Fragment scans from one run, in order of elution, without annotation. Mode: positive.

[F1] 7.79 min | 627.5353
627.542 (int. 100); 625.344 (int. 18); 625.053 (int. 13); 624.400 (int. 16); 581.217 (int. 16); 549.650 (int. 13); 530.711 (int. 13); 429.206 (int. 13); 388.204 (int. 13); 386.210 (int. 15); 381.041 (int. 14); 355.955 (int. 14); 306.888 (int. 17); 295.190 (int. 13); 288.999 (int. 13); 217.192 (int. 13); 184.941 (int. 14); 183.137 (int. 14); 178.942 (int. 15); 127.057 (int. 15); 97.991 (int. 13); 81.076 (int. 17).

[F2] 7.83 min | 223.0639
223.064 (int. 100); 220.011 (int. 36); 219.853 (int. 24); 208.951 (int. 22); 208.863 (int. 33); 207.034 (int. 60); 206.015 (int. 45); 205.071 (int. 47); 200.973 (int. 30); 195.034 (int. 53); 193.078 (int. 29); 192.014 (int. 32); 184.950 (int. 23); 181.988 (int. 51); 177.092 (int. 44); 169.093 (int. 37); 139.924 (int. 34); 98.988 (int. 51); 97.969 (int. 53).

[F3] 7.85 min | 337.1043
337.103 (int. 100); 335.207 (int. 11); 335.141 (int. 19); 313.062 (int. 8); 312.925 (int. 9); 311.020 (int. 9); 299.017 (int. 11); 266.985 (int. 11); 263.974 (int. 13); 255.842 (int. 9); 246.049 (int. 14); 240.224 (int. 8); 237.041 (int. 10); 211.097 (int. 12); 195.987 (int. 7); 195.912 (int. 9); 171.106 (int. 14); 170.997 (int. 9); 140.117 (int. 10); 139.009 (int. 29); 121.066 (int. 8); 99.988 (int. 8).

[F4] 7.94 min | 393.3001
393.295 (int. 100); 379.324 (int. 9); 376.915 (int. 11); 375.128 (int. 7); 367.126 (int. 8); 321.087 (int. 10); 321.046 (int. 8); 298.877 (int. 11); 294.995 (int. 10); 290.015 (int. 14); 278.929 (int. 7); 260.986 (int. 10); 237.116 (int. 13); 206.999 (int. 7); 177.082 (int. 16); 174.914 (int. 7); 163.015 (int. 8); 139.003 (int. 9); 133.012 (int. 9); 109.068 (int. 12); 100.053 (int. 11); 99.116 (int. 8).

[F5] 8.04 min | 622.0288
622.028 (int. 100); 540.003 (int. 11); 511.053 (int. 2); 477.997 (int. 5); 475.993 (int. 3); 413.967 (int. 3); 393.968 (int. 3); 331.955 (int. 2); 311.958 (int. 2); 289.950 (int. 2); 287.950 (int. 3); 266.941 (int. 2); 248.919 (int. 2); 244.952 (int. 2); 232.921 (int. 2); 226.978 (int. 3); 225.960 (int. 2); 212.912 (int. 2); 204.972 (int. 2); 167.938 (int. 2); 139.007 (int. 2); 104.108 (int. 2).

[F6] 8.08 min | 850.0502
820.999 (int. 9); 808.994 (int. 17); 808.008 (int. 100); 807.849 (int. 9); 721.917 (int. 8); 675.980 (int. 17); 652.008 (int. 8); 563.972 (int. 11); 514.903 (int. 8); 453.972 (int. 8); 411.421 (int. 10); 411.150 (int. 7); 328.182 (int. 8); 320.914 (int. 7); 317.032 (int. 8); 315.188 (int. 7); 299.926 (int. 13); 249.118 (int. 9); 243.936 (int. 10); 195.054 (int. 9); 184.074 (int. 25); 163.024 (int. 9).

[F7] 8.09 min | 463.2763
461.262 (int. 8); 448.991 (int. 7); 445.162 (int. 8); 440.151 (int. 7); 412.773 (int. 8); 402.944 (int. 12); 382.811 (int. 7); 379.221 (int. 7); 353.173 (int. 8); 334.997 (int. 8); 334.166 (int. 8); 324.968 (int. 8); 282.109 (int. 9); 261.146 (int. 15); 244.140 (int. 14); 243.135 (int. 100); 228.978 (int. 7); 220.063 (int. 7); 187.020 (int. 8); 172.954 (int. 7); 109.100 (int. 7); 85.104 (int. 7).

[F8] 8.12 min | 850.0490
850.053 (int. 12); 848.482 (int. 12); 809.007 (int. 35); 808.001 (int. 100); 791.042 (int. 9); 675.962 (int. 10); 471.952 (int. 8); 452.198 (int. 7); 448.950 (int. 7); 431.938 (int. 9); 359.937 (int. 9); 357.947 (int. 9); 328.971 (int. 9); 319.934 (int. 12); 299.932 (int. 7); 281.941 (int. 8); 254.969 (int. 12); 247.991 (int. 9); 245.940 (int. 10); 228.980 (int. 7); 227.923 (int. 24); 184.075 (int. 22).

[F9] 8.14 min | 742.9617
741.432 (int. 17); 732.187 (int. 17); 630.613 (int. 13); 603.541 (int. 25); 578.249 (int. 15); 575.894 (int. 15); 539.288 (int. 13); 526.756 (int. 14); 492.949 (int. 18); 383.036 (int. 12); 297.030 (int. 16); 290.097 (int. 18); 268.137 (int. 14); 265.274 (int. 16); 264.267 (int. 39); 255.096 (int. 15); 230.885 (int. 13); 197.042 (int. 16); 185.072 (int. 19); 184.073 (int. 100); 144.069 (int. 15); 91.042 (int. 14).

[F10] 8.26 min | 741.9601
739.422 (int. 12); 734.015 (int. 9); 679.295 (int. 9); 604.532 (int. 11); 573.809 (int. 10); 569.132 (int. 11); 435.168 (int. 9); 426.313 (int. 11); 396.932 (int. 12); 384.879 (int. 10); 337.919 (int. 10); 268.055 (int. 9); 264.282 (int. 16); 256.134 (int. 11); 252.265 (int. 14); 184.075 (int. 100); 144.063 (int. 23); 135.119 (int. 11); 126.053 (int. 12); 124.997 (int. 12); 86.094 (int. 12); 81.071 (int. 9).

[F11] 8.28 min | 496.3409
496.336 (int. 100); 489.255 (int. 17); 476.697 (int. 15); 457.722 (int. 17); 435.066 (int. 12); 420.263 (int. 13); 419.180 (int. 25); 384.216 (int. 18); 345.153 (int. 12); 334.168 (int. 17); 329.230 (int. 14); 314.952 (int. 12); 310.031 (int. 12); 293.102 (int. 13); 292.987 (int. 16); 276.992 (int. 13); 266.999 (int. 13); 241.963 (int. 12); 215.108 (int. 18); 184.075 (int. 94); 154.882 (int. 14); 124.122 (int. 15).

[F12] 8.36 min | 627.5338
627.528 (int. 41); 625.384 (int. 16); 573.557 (int. 17); 558.231 (int. 13); 544.687 (int. 23); 511.955 (int. 13); 507.996 (int. 16); 493.908 (int. 14); 473.975 (int. 17); 461.693 (int. 14); 437.294 (int. 17); 436.325 (int. 13); 434.816 (int. 16); 410.944 (int. 14); 319.194 (int. 13); 268.048 (int. 13); 240.013 (int. 13); 190.959 (int. 13); 189.168 (int. 14); 184.073 (int. 100); 104.110 (int. 28); 97.102 (int. 13).

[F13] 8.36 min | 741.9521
612.216 (int. 14); 603.537 (int. 24); 600.527 (int. 23); 547.107 (int. 18); 474.412 (int. 17); 464.426 (int. 16); 400.777 (int. 14); 370.404 (int. 13); 330.015 (int. 14); 308.093 (int. 13); 269.082 (int. 13); 264.270 (int. 62); 223.969 (int. 16); 189.124 (int. 17); 185.080 (int. 19); 184.075 (int. 100); 181.048 (int. 15); 179.976 (int. 17); 178.960 (int. 14); 167.043 (int. 21); 126.054 (int. 24); 104.109 (int. 24).

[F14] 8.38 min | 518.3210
518.321 (int. 100); 515.819 (int. 17); 502.172 (int. 15); 498.990 (int. 16); 493.264 (int. 18); 480.276 (int. 19); 460.751 (int. 18); 460.251 (int. 19); 459.246 (int. 26); 458.736 (int. 22); 456.030 (int. 19); 454.091 (int. 20); 414.859 (int. 16); 389.251 (int. 18); 344.147 (int. 19); 337.258 (int. 22); 310.883 (int. 16); 235.041 (int. 19); 202.012 (int. 17); 184.074 (int. 31); 176.919 (int. 14); 104.105 (int. 40).

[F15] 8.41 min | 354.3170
354.321 (int. 14); 338.129 (int. 13); 331.301 (int. 100); 329.979 (int. 17); 329.198 (int. 12); 313.289 (int. 22); 313.025 (int. 13); 295.178 (int. 11); 287.921 (int. 23); 240.030 (int. 11); 236.929 (int. 13); 214.918 (int. 15); 205.153 (int. 15); 173.046 (int. 17); 149.096 (int. 16); 139.073 (int. 12); 133.922 (int. 15); 133.087 (int. 13); 103.059 (int. 14); 101.043 (int. 19); 99.064 (int. 13); 77.006 (int. 15).

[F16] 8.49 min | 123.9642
113.965 (int. 41); 112.037 (int. 44); 99.948 (int. 31); 96.051 (int. 74); 90.948 (int. 18); 84.961 (int. 100); 81.938 (int. 31); 79.054 (int. 46).

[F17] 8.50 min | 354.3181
349.321 (int. 12); 333.237 (int. 13); 331.968 (int. 19); 331.307 (int. 100); 329.023 (int. 14); 323.148 (int. 17); 313.292 (int. 44); 299.150 (int. 13); 295.352 (int. 14); 293.164 (int. 16); 271.243 (int. 12); 261.818 (int. 14); 260.799 (int. 14); 211.034 (int. 19); 201.129 (int. 13); 139.007 (int. 16); 131.088 (int. 18); 129.076 (int. 15); 117.076 (int. 14); 103.059 (int. 13); 99.063 (int. 12); 85.102 (int. 14).

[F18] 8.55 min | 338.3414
322.318 (int. 48); 322.152 (int. 49); 321.320 (int. 62); 305.807 (int. 59); 296.854 (int. 52); 296.153 (int. 68); 263.195 (int. 54); 249.184 (int. 48); 238.078 (int. 51); 198.183 (int. 100); 184.985 (int. 54); 176.937 (int. 56); 157.084 (int. 44); 147.000 (int. 46); 135.001 (int. 54); 114.092 (int. 67); 101.098 (int. 63); 101.080 (int. 48); 95.085 (int. 57); 91.054 (int. 63); 85.101 (int. 68); 80.950 (int. 71).

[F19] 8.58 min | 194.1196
194.117 (int. 100); 192.012 (int. 10); 170.992 (int. 11); 167.078 (int. 10); 151.121 (int. 6); 138.068 (int. 12); 135.044 (int. 23); 109.959 (int. 9); 107.965 (int. 9); 107.047 (int. 15); 98.986 (int. 9); 98.022 (int. 12); 85.104 (int. 12); 82.946 (int. 9).

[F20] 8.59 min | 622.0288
622.028 (int. 100); 558.008 (int. 4); 540.003 (int. 11); 477.986 (int. 4); 415.970 (int. 3); 413.976 (int. 3); 393.966 (int. 4); 371.973 (int. 3); 336.948 (int. 3); 331.951 (int. 4); 329.967 (int. 4); 327.963 (int. 2); 309.959 (int. 4); 288.931 (int. 4); 285.952 (int. 3); 244.930 (int. 4); 229.922 (int. 4); 228.910 (int. 3); 225.929 (int. 3); 210.921 (int. 5); 184.074 (int. 9); 131.966 (int. 3).

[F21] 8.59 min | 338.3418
338.340 (int. 100); 321.314 (int. 14); 308.906 (int. 8); 296.950 (int. 7); 296.103 (int. 7); 288.287 (int. 7); 240.230 (int. 10); 227.128 (int. 13); 212.205 (int. 7); 198.186 (int. 7); 192.928 (int. 9); 174.990 (int. 8); 170.152 (int. 7); 163.151 (int. 9); 142.126 (int. 7); 139.111 (int. 7); 133.975 (int. 8); 114.089 (int. 7); 112.119 (int. 7); 97.100 (int. 14); 95.090 (int. 7); 87.079 (int. 8).

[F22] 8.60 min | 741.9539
680.125 (int. 6); 647.377 (int. 6); 630.614 (int. 7); 628.200 (int. 6); 604.543 (int. 12); 603.522 (int. 10); 585.370 (int. 6); 571.178 (int. 7); 456.121 (int. 6); 439.346 (int. 6); 379.223 (int. 7); 367.148 (int. 7); 290.087 (int. 11); 265.272 (int. 13); 222.857 (int. 6); 204.090 (int. 15); 186.077 (int. 9); 184.074 (int. 100); 175.040 (int. 7); 168.974 (int. 6); 148.967 (int. 7); 125.001 (int. 11).

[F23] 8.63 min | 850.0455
850.048 (int. 5); 848.485 (int. 5); 847.999 (int. 5); 833.130 (int. 5); 810.738 (int. 5); 809.006 (int. 20); 807.997 (int. 100); 805.026 (int. 4); 695.993 (int. 5); 675.989 (int. 6); 675.917 (int. 4); 603.929 (int. 4); 597.221 (int. 6); 505.135 (int. 5); 317.935 (int. 5); 243.109 (int. 7); 228.914 (int. 5); 227.926 (int. 11); 184.073 (int. 32); 183.959 (int. 5); 167.940 (int. 5); 86.097 (int. 6).

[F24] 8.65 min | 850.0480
850.043 (int. 10); 809.000 (int. 18); 808.006 (int. 100); 788.874 (int. 8); 773.125 (int. 8); 705.432 (int. 8); 695.970 (int. 9); 675.974 (int. 13); 663.426 (int. 8); 655.990 (int. 7); 631.542 (int. 10); 523.968 (int. 9); 523.601 (int. 8); 440.000 (int. 8); 339.938 (int. 8); 305.041 (int. 7); 273.038 (int. 10); 255.986 (int. 7); 248.915 (int. 9); 243.943 (int. 9); 185.080 (int. 8); 184.072 (int. 25).

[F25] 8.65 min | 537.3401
537.340 (int. 100); 518.375 (int. 8); 507.508 (int. 8); 499.220 (int. 8); 494.760 (int. 11); 494.253 (int. 12); 478.280 (int. 10); 475.705 (int. 8); 475.316 (int. 8); 472.916 (int. 8); 467.162 (int. 7); 454.044 (int. 9); 428.298 (int. 9); 421.496 (int. 8); 411.968 (int. 7); 397.304 (int. 14); 285.142 (int. 7); 206.898 (int. 7); 192.893 (int. 8); 191.074 (int. 8); 184.082 (int. 8); 112.992 (int. 9).

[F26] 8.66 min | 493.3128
493.316 (int. 100); 482.242 (int. 5); 475.347 (int. 4); 470.900 (int. 7); 462.026 (int. 4); 456.229 (int. 6); 439.015 (int. 5); 434.143 (int. 5); 422.220 (int. 6); 403.143 (int. 6); 371.132 (int. 6); 345.217 (int. 4); 337.213 (int. 5); 228.840 (int. 5); 184.073 (int. 25); 184.048 (int. 5); 166.063 (int. 6); 150.973 (int. 5); 131.969 (int. 5); 129.040 (int. 6); 127.032 (int. 5); 104.109 (int. 5).

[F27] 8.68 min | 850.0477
850.045 (int. 16); 809.007 (int. 29); 807.998 (int. 100); 807.390 (int. 6); 675.984 (int. 8); 536.232 (int. 6); 506.367 (int. 6); 502.329 (int. 13); 459.236 (int. 6); 432.949 (int. 6); 418.957 (int. 6); 390.963 (int. 6); 379.121 (int. 5); 357.894 (int. 5); 333.087 (int. 6); 319.928 (int. 6); 296.128 (int. 6); 273.972 (int. 5); 250.883 (int. 7); 245.941 (int. 5); 225.938 (int. 6); 184.073 (int. 27).

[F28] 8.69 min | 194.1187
194.117 (int. 100); 191.025 (int. 12); 190.987 (int. 20); 184.884 (int. 24); 172.975 (int. 15); 166.977 (int. 16); 162.007 (int. 21); 160.985 (int. 18); 154.965 (int. 12); 152.954 (int. 11); 151.949 (int. 13); 150.939 (int. 14); 149.961 (int. 13); 149.103 (int. 12); 149.058 (int. 10); 138.067 (int. 17); 136.046 (int. 8); 135.044 (int. 77); 133.968 (int. 11); 129.020 (int. 24); 128.984 (int. 18).

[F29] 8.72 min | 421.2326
421.237 (int. 100); 414.179 (int. 10); 393.233 (int. 12); 376.901 (int. 11); 369.169 (int. 9); 360.331 (int. 11); 353.170 (int. 15); 336.969 (int. 12); 335.176 (int. 11); 305.043 (int. 9); 298.150 (int. 10); 237.060 (int. 9); 230.004 (int. 9); 225.001 (int. 12); 223.057 (int. 12); 211.093 (int. 11); 184.074 (int. 11); 179.072 (int. 9); 169.083 (int. 14); 166.998 (int. 11); 137.056 (int. 9); 136.047 (int. 10).

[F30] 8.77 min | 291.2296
291.231 (int. 100); 258.861 (int. 12); 256.935 (int. 13); 251.993 (int. 13); 251.890 (int. 13); 245.231 (int. 7); 229.964 (int. 10); 218.047 (int. 12); 204.940 (int. 8); 191.064 (int. 11); 177.014 (int. 14); 175.024 (int. 10); 157.019 (int. 8); 152.001 (int. 6); 137.062 (int. 11); 134.006 (int. 19); 118.992 (int. 10).

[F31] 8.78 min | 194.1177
194.117 (int. 100); 172.055 (int. 17); 171.957 (int. 11); 169.956 (int. 10); 154.960 (int. 16); 152.087 (int. 12); 151.939 (int. 12); 137.132 (int. 16); 137.061 (int. 9); 135.047 (int. 59); 131.004 (int. 14); 112.054 (int. 17); 109.955 (int. 13); 83.929 (int. 20); 83.088 (int. 13).

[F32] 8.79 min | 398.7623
396.993 (int. 11); 363.161 (int. 15); 354.969 (int. 13); 345.165 (int. 13); 338.206 (int. 13); 337.208 (int. 100); 327.184 (int. 15); 319.200 (int. 27); 316.099 (int. 16); 310.938 (int. 18); 295.191 (int. 16); 283.265 (int. 13); 227.090 (int. 13); 227.066 (int. 12); 204.072 (int. 13); 184.991 (int. 16); 167.036 (int. 13); 136.930 (int. 17); 131.001 (int. 12); 125.001 (int. 14); 115.041 (int. 18); 86.099 (int. 31).

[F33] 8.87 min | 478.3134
478.310 (int. 32); 412.779 (int. 13); 391.104 (int. 5); 379.401 (int. 6); 326.246 (int. 6); 323.145 (int. 6); 301.140 (int. 8); 293.824 (int. 7); 269.808 (int. 7); 269.046 (int. 6); 259.012 (int. 6); 225.083 (int. 6); 218.972 (int. 7); 205.034 (int. 7); 184.074 (int. 100); 137.101 (int. 8); 132.093 (int. 6); 126.018 (int. 6); 125.001 (int. 6); 113.063 (int. 7); 104.107 (int. 10); 87.101 (int. 6).

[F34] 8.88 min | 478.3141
478.317 (int. 38); 470.040 (int. 7); 462.269 (int. 18); 422.109 (int. 8); 400.344 (int. 7); 398.752 (int. 8); 378.956 (int. 12); 350.974 (int. 10); 344.215 (int. 7); 342.328 (int. 9); 334.991 (int. 10); 333.007 (int. 8); 298.072 (int. 12); 249.954 (int. 8); 185.077 (int. 7); 184.074 (int. 100); 173.029 (int. 12); 171.013 (int. 7); 136.088 (int. 7); 122.014 (int. 11); 93.070 (int. 7); 87.057 (int. 7).

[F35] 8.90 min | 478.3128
457.015 (int. 6); 443.197 (int. 7); 433.846 (int. 8); 406.674 (int. 6); 359.192 (int. 6); 357.897 (int. 8); 302.144 (int. 6); 297.083 (int. 10); 278.813 (int. 7); 277.221 (int. 6); 258.951 (int. 6); 235.068 (int. 6); 234.125 (int. 9); 190.058 (int. 6); 186.077 (int. 6); 185.081 (int. 18); 184.075 (int. 100); 168.981 (int. 6); 163.017 (int. 11); 155.015 (int. 6); 124.037 (int. 6); 83.011 (int. 7).

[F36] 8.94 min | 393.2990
393.300 (int. 100); 386.921 (int. 9); 377.222 (int. 12); 369.287 (int. 9); 339.220 (int. 8); 332.237 (int. 11); 328.944 (int. 10); 328.059 (int. 10); 319.197 (int. 9); 296.981 (int. 11); 241.139 (int. 8); 232.907 (int. 9); 226.045 (int. 8); 224.065 (int. 12); 223.064 (int. 12); 191.184 (int. 7); 184.075 (int. 21); 161.960 (int. 10); 158.021 (int. 7); 141.001 (int. 9); 140.912 (int. 15); 112.928 (int. 13).

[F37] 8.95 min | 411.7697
411.768 (int. 19); 396.198 (int. 10); 364.227 (int. 13); 363.221 (int. 53); 361.239 (int. 11); 356.223 (int. 10); 345.210 (int. 100); 341.234 (int. 19); 339.213 (int. 16); 338.205 (int. 26); 337.205 (int. 73); 323.251 (int. 11); 319.196 (int. 39); 307.155 (int. 9); 279.068 (int. 9); 271.111 (int. 9); 184.075 (int. 12); 177.094 (int. 9); 163.014 (int. 25); 125.130 (int. 9); 95.089 (int. 9); 86.097 (int. 23).

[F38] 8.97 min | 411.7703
411.775 (int. 17); 409.254 (int. 8); 381.270 (int. 8); 380.699 (int. 10); 364.224 (int. 21); 363.214 (int. 20); 355.214 (int. 8); 345.213 (int. 48); 338.215 (int. 25); 337.203 (int. 100); 335.177 (int. 8); 321.208 (int. 12); 320.201 (int. 14); 319.198 (int. 32); 290.200 (int. 9); 232.089 (int. 8); 206.992 (int. 9); 184.074 (int. 16); 179.051 (int. 9); 163.014 (int. 12); 153.026 (int. 10); 86.097 (int. 9).

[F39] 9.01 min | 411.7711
363.223 (int. 44); 361.194 (int. 16); 360.222 (int. 7); 355.213 (int. 27); 346.213 (int. 16); 345.213 (int. 72); 339.227 (int. 9); 338.205 (int. 11); 337.206 (int. 100); 335.019 (int. 7); 320.190 (int. 10); 319.193 (int. 32); 295.189 (int. 7); 271.152 (int. 7); 246.056 (int. 7); 235.136 (int. 6); 205.054 (int. 6); 184.072 (int. 9); 153.092 (int. 7); 109.104 (int. 6); 86.096 (int. 25); 79.055 (int. 6).

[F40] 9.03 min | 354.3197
354.317 (int. 43); 350.314 (int. 17); 333.307 (int. 39); 332.301 (int. 68); 331.875 (int. 18); 331.306 (int. 88); 313.292 (int. 100); 230.139 (int. 17); 223.138 (int. 19); 208.010 (int. 23); 197.076 (int. 18); 194.118 (int. 24); 169.097 (int. 21); 166.170 (int. 18); 149.102 (int. 17); 147.083 (int. 48); 117.072 (int. 38); 115.073 (int. 17); 112.086 (int. 17); 111.064 (int. 20); 97.104 (int. 22); 86.097 (int. 17).

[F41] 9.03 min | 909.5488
909.547 (int. 45); 907.520 (int. 12); 863.516 (int. 12); 822.045 (int. 14); 783.341 (int. 19); 653.392 (int. 12); 468.006 (int. 12); 425.919 (int. 11); 298.063 (int. 12); 284.018 (int. 14); 283.018 (int. 100); 280.791 (int. 14); 275.105 (int. 11); 270.992 (int. 13); 220.143 (int. 13); 219.040 (int. 12); 185.082 (int. 11); 184.076 (int. 67); 154.944 (int. 15); 146.984 (int. 20); 121.101 (int. 15); 97.068 (int. 13).

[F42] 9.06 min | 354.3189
354.315 (int. 27); 332.311 (int. 26); 332.162 (int. 13); 331.301 (int. 100); 314.307 (int. 15); 311.083 (int. 11); 306.810 (int. 11); 303.264 (int. 14); 302.929 (int. 12); 300.870 (int. 13); 292.931 (int. 11); 291.003 (int. 14); 289.988 (int. 16); 251.165 (int. 12); 194.984 (int. 14); 145.096 (int. 11); 135.079 (int. 14); 119.081 (int. 12); 117.073 (int. 47); 95.023 (int. 11); 93.038 (int. 13); 87.045 (int. 15).

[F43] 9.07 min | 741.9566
739.420 (int. 7); 657.625 (int. 6); 604.549 (int. 11); 603.532 (int. 22); 557.338 (int. 7); 327.182 (int. 6); 290.086 (int. 8); 264.269 (int. 19); 251.191 (int. 8); 204.084 (int. 13); 197.081 (int. 7); 186.078 (int. 12); 184.075 (int. 100); 144.064 (int. 12); 141.169 (int. 9); 136.121 (int. 6); 126.056 (int. 8); 125.132 (int. 6); 125.002 (int. 11); 121.101 (int. 6); 121.033 (int. 6); 98.986 (int. 6).

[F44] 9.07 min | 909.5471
909.545 (int. 75); 906.422 (int. 13); 714.418 (int. 12); 652.549 (int. 21); 628.548 (int. 14); 627.544 (int. 21); 613.283 (int. 15); 583.647 (int. 14); 516.723 (int. 15); 511.605 (int. 15); 501.250 (int. 13); 391.939 (int. 15); 341.301 (int. 19); 307.089 (int. 13); 284.029 (int. 13); 283.019 (int. 100); 221.051 (int. 14); 195.066 (int. 12); 184.072 (int. 52); 179.106 (int. 13); 124.999 (int. 19); 97.063 (int. 12).

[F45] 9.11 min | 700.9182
698.389 (int. 19); 697.389 (int. 16); 632.340 (int. 16); 550.580 (int. 16); 530.459 (int. 19); 528.521 (int. 17); 525.256 (int. 18); 488.179 (int. 16); 479.332 (int. 16); 337.237 (int. 17); 324.150 (int. 21); 309.167 (int. 19); 290.086 (int. 23); 265.267 (int. 17); 264.270 (int. 42); 186.065 (int. 19); 184.075 (int. 100); 183.059 (int. 18); 167.071 (int. 17); 126.053 (int. 41); 96.044 (int. 16); 84.087 (int. 16).

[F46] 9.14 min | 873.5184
873.521 (int. 100); 870.762 (int. 3); 870.561 (int. 11); 869.579 (int. 4); 869.530 (int. 4); 868.421 (int. 3); 667.160 (int. 3); 594.496 (int. 3); 579.300 (int. 3); 535.277 (int. 3); 528.351 (int. 3); 506.359 (int. 5); 502.333 (int. 3); 490.558 (int. 3); 478.331 (int. 3); 447.226 (int. 4); 403.203 (int. 3); 359.164 (int. 4); 240.233 (int. 3); 184.075 (int. 10); 166.061 (int. 5); 163.018 (int. 3).

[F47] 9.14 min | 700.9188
697.416 (int. 11); 680.535 (int. 12); 656.733 (int. 11); 549.539 (int. 29); 532.535 (int. 13); 503.197 (int. 11); 481.196 (int. 16); 479.355 (int. 14); 476.735 (int. 12); 459.164 (int. 13); 290.090 (int. 14); 288.931 (int. 12); 274.321 (int. 11); 272.081 (int. 11); 265.275 (int. 30); 264.267 (int. 83); 225.034 (int. 12); 204.088 (int. 62); 184.075 (int. 100); 152.036 (int. 11); 89.062 (int. 11); 86.100 (int. 12).

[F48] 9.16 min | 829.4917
829.493 (int. 100); 826.645 (int. 3); 826.570 (int. 3); 825.540 (int. 8); 647.509 (int. 4); 645.483 (int. 3); 611.501 (int. 3); 502.310 (int. 3); 469.697 (int. 3); 447.215 (int. 3); 398.092 (int. 3); 315.144 (int. 3); 276.011 (int. 3); 271.151 (int. 5); 257.137 (int. 5); 224.122 (int. 3); 201.163 (int. 3); 184.075 (int. 16); 177.105 (int. 3); 146.983 (int. 3); 136.931 (int. 4); 124.999 (int. 3).

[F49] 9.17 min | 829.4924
829.491 (int. 100); 827.662 (int. 4); 826.572 (int. 9); 826.521 (int. 5); 825.525 (int. 5); 722.306 (int. 3); 600.725 (int. 5); 595.304 (int. 4); 551.226 (int. 3); 441.172 (int. 3); 419.280 (int. 3); 337.204 (int. 3); 329.193 (int. 4); 246.071 (int. 3); 237.109 (int. 5); 213.106 (int. 3); 185.072 (int. 3); 184.071 (int. 37); 163.072 (int. 3); 156.041 (int. 5); 149.091 (int. 4); 124.997 (int. 5).

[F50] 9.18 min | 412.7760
412.772 (int. 14); 365.223 (int. 8); 363.222 (int. 41); 355.212 (int. 8); 347.170 (int. 9); 346.217 (int. 14); 345.211 (int. 52); 339.211 (int. 9); 338.206 (int. 11); 337.204 (int. 100); 319.196 (int. 44); 313.205 (int. 9); 281.177 (int. 8); 243.131 (int. 11); 213.097 (int. 9); 171.066 (int. 8); 163.022 (int. 15); 158.095 (int. 11); 149.035 (int. 8); 141.038 (int. 8); 104.104 (int. 10); 86.097 (int. 29).

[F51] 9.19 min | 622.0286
622.028 (int. 100); 620.389 (int. 4); 558.015 (int. 4); 540.006 (int. 9); 477.997 (int. 3); 475.993 (int. 2); 455.988 (int. 2); 391.978 (int. 2); 381.326 (int. 2); 311.943 (int. 2); 289.940 (int. 2); 274.933 (int. 4); 270.934 (int. 2); 267.938 (int. 2); 247.932 (int. 3); 246.921 (int. 2); 243.939 (int. 3); 212.913 (int. 2); 186.964 (int. 3); 185.079 (int. 2); 184.074 (int. 15); 164.960 (int. 2).

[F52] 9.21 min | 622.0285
622.027 (int. 100); 619.332 (int. 2); 558.027 (int. 3); 540.010 (int. 10); 477.981 (int. 2); 456.002 (int. 3); 413.976 (int. 4); 411.971 (int. 2); 331.949 (int. 3); 290.919 (int. 3); 287.947 (int. 2); 285.949 (int. 2); 274.929 (int. 4); 267.948 (int. 2); 248.922 (int. 3); 245.942 (int. 3); 243.939 (int. 6); 229.924 (int. 2); 212.917 (int. 3); 186.965 (int. 3); 185.077 (int. 3); 184.076 (int. 22).

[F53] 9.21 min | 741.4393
741.440 (int. 100); 738.490 (int. 3); 737.475 (int. 2); 697.431 (int. 2); 631.609 (int. 2); 612.616 (int. 2); 604.535 (int. 5); 603.530 (int. 5); 283.106 (int. 2); 265.273 (int. 2); 264.270 (int. 3); 243.087 (int. 2); 227.126 (int. 2); 227.085 (int. 3); 204.085 (int. 3); 185.079 (int. 2); 184.074 (int. 27); 183.092 (int. 1); 163.148 (int. 2); 150.098 (int. 1); 126.027 (int. 2); 86.096 (int. 2).

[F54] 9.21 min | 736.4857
736.484 (int. 100); 734.572 (int. 18); 733.558 (int. 10); 732.561 (int. 11); 691.456 (int. 10); 521.196 (int. 8); 502.806 (int. 9); 431.124 (int. 8); 277.214 (int. 23); 271.115 (int. 10); 243.083 (int. 10); 233.191 (int. 8); 227.124 (int. 8); 210.085 (int. 8); 204.083 (int. 8); 184.072 (int. 99); 182.976 (int. 8); 147.080 (int. 9); 131.084 (int. 10); 121.066 (int. 17); 109.099 (int. 9); 87.047 (int. 14).

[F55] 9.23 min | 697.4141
697.412 (int. 100); 695.466 (int. 1); 694.462 (int. 3); 693.479 (int. 2); 549.764 (int. 1); 548.529 (int. 2); 530.527 (int. 2); 513.374 (int. 1); 492.250 (int. 1); 447.224 (int. 1); 444.777 (int. 1); 361.275 (int. 1); 341.308 (int. 2); 271.157 (int. 1); 265.272 (int. 1); 264.263 (int. 2); 233.193 (int. 1); 204.089 (int. 5); 199.060 (int. 1); 186.075 (int. 1); 184.074 (int. 7); 183.064 (int. 2).

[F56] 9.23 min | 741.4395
741.440 (int. 100); 738.488 (int. 4); 737.470 (int. 3); 721.375 (int. 3); 604.532 (int. 9); 603.540 (int. 25); 507.225 (int. 4); 421.272 (int. 3); 404.202 (int. 3); 375.157 (int. 3); 351.185 (int. 3); 329.150 (int. 3); 290.089 (int. 5); 218.129 (int. 3); 204.091 (int. 4); 185.074 (int. 4); 184.074 (int. 89); 163.018 (int. 4); 153.137 (int. 3); 125.002 (int. 8); 95.087 (int. 5); 86.100 (int. 3).

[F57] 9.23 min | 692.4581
692.457 (int. 100); 601.690 (int. 9); 593.400 (int. 9); 498.368 (int. 8); 455.223 (int. 7); 450.771 (int. 7); 431.473 (int. 7); 388.176 (int. 7); 359.169 (int. 10); 277.221 (int. 9); 248.849 (int. 7); 238.115 (int. 7); 223.127 (int. 6); 209.053 (int. 6); 205.109 (int. 7); 189.037 (int. 7); 184.070 (int. 26); 169.053 (int. 6); 165.093 (int. 8); 149.095 (int. 7); 147.083 (int. 8); 133.069 (int. 6).

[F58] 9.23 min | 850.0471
845.959 (int. 8); 810.058 (int. 7); 809.001 (int. 20); 807.996 (int. 100); 735.409 (int. 8); 676.016 (int. 9); 675.967 (int. 7); 639.823 (int. 10); 502.328 (int. 16); 491.331 (int. 8); 427.232 (int. 11); 413.818 (int. 7); 412.914 (int. 7); 294.213 (int. 8); 293.996 (int. 9); 245.934 (int. 13); 234.982 (int. 8); 227.928 (int. 9); 184.074 (int. 63); 124.999 (int. 13); 116.073 (int. 7); 104.113 (int. 9).

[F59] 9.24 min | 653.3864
653.386 (int. 100); 650.436 (int. 3); 631.867 (int. 2); 581.288 (int. 3); 564.690 (int. 2); 548.194 (int. 2); 509.384 (int. 2); 507.247 (int. 2); 491.842 (int. 2); 490.240 (int. 2); 271.146 (int. 2); 264.270 (int. 2); 246.109 (int. 3); 243.082 (int. 4); 227.092 (int. 2); 202.093 (int. 2); 201.088 (int. 2); 199.061 (int. 2); 185.084 (int. 2); 184.074 (int. 16); 123.068 (int. 2); 123.045 (int. 2).

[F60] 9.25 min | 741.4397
741.439 (int. 63); 739.504 (int. 7); 738.460 (int. 6); 725.816 (int. 3); 675.916 (int. 3); 632.649 (int. 5); 604.564 (int. 4); 603.534 (int. 14); 420.772 (int. 3); 291.042 (int. 3); 290.994 (int. 3); 265.251 (int. 5); 264.268 (int. 4); 252.268 (int. 5); 248.244 (int. 4); 214.124 (int. 3); 204.086 (int. 10); 184.073 (int. 100); 170.996 (int. 3); 140.011 (int. 4); 125.001 (int. 6); 83.085 (int. 3).

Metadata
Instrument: maXis 4G
Run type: blank
Project: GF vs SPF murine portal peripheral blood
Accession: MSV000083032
